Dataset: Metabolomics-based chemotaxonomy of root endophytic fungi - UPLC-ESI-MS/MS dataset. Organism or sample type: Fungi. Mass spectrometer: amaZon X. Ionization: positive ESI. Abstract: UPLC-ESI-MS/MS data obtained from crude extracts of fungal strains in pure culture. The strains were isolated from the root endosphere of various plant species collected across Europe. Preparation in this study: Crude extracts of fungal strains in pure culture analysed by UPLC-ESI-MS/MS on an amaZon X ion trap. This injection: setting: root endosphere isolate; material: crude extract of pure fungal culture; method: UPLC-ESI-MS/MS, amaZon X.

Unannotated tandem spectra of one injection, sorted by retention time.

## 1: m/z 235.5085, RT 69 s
Very strong [>50%]	159.055; 175.112; 189.083; 191.180; 203.068; 217.150
Strong [15-50%]	131.066; 147.164; 151.032; 157.071; 176.040; 185.053; 193.042; 207.097

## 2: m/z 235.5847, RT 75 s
Very strong [>50%]	159.078; 175.086; 189.052; 191.122; 193.087; 203.041; 217.027
Strong [15-50%]	131.088; 147.036; 159.205; 176.055; 185.088; 207.162
Medium [4-15%]	188.001

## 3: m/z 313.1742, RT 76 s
Very strong [>50%]	123.118; 267.119; 293.152; 295.092
Strong [15-50%]	109.108; 133.133; 135.127; 187.108; 189.047; 203.048; 225.164; 227.169; 251.082; 257.046

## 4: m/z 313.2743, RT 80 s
Very strong [>50%]	109.132; 225.179; 251.177; 257.045; 267.121; 279.288; 295.180
Strong [15-50%]	211.014; 226.147; 256.049; 281.000; 294.168; 297.140; 300.022

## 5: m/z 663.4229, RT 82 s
Very strong [>50%]	551.265; 607.318
Strong [15-50%]	495.247; 552.323; 608.342
Medium [4-15%]	496.120; 549.237; 589.857; 598.074; 609.500; 631.866; 633.334; 644.959; 645.942

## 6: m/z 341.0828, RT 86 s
Very strong [>50%]	247.232; 248.233; 281.980; 314.168; 318.670; 321.189; 322.179; 323.089
Strong [15-50%]	185.109; 193.213; 215.203; 249.093; 265.228; 296.036

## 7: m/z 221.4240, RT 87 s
Very strong [>50%]	179.022; 201.109; 201.838
Strong [15-50%]	110.962; 136.981; 152.115; 159.053; 164.960; 173.187; 177.116; 185.053; 203.103; 204.046
Medium [4-15%]	109.146

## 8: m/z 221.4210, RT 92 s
Very strong [>50%]	149.147; 175.068; 189.992; 196.833; 203.134
Strong [15-50%]	108.945; 137.178; 154.927; 161.147; 176.990; 191.110; 194.960; 200.022; 201.085

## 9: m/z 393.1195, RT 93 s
Very strong [>50%]	268.137
Strong [15-50%]	149.000; 267.105; 269.112; 279.085; 333.193; 335.119; 375.116; 376.319
Medium [4-15%]	173.086; 251.172; 266.069; 280.150; 335.257

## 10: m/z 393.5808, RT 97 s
Very strong [>50%]	268.147
Strong [15-50%]	267.140; 269.140; 335.163; 352.069; 375.226; 377.258
Medium [4-15%]	216.147; 225.127; 279.815; 283.185; 334.679; 376.296; 385.959

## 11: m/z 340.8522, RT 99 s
Very strong [>50%]	265.154; 295.095; 295.826; 322.194
Strong [15-50%]	107.100; 191.120; 195.178; 240.179; 281.939; 294.811; 310.983; 321.058; 323.193; 325.071

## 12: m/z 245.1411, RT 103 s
Very strong [>50%]	120.106; 186.217; 201.117; 217.188
Strong [15-50%]	149.178; 157.078; 161.193; 172.960; 180.928; 196.979; 209.073; 226.034; 227.200; 228.191
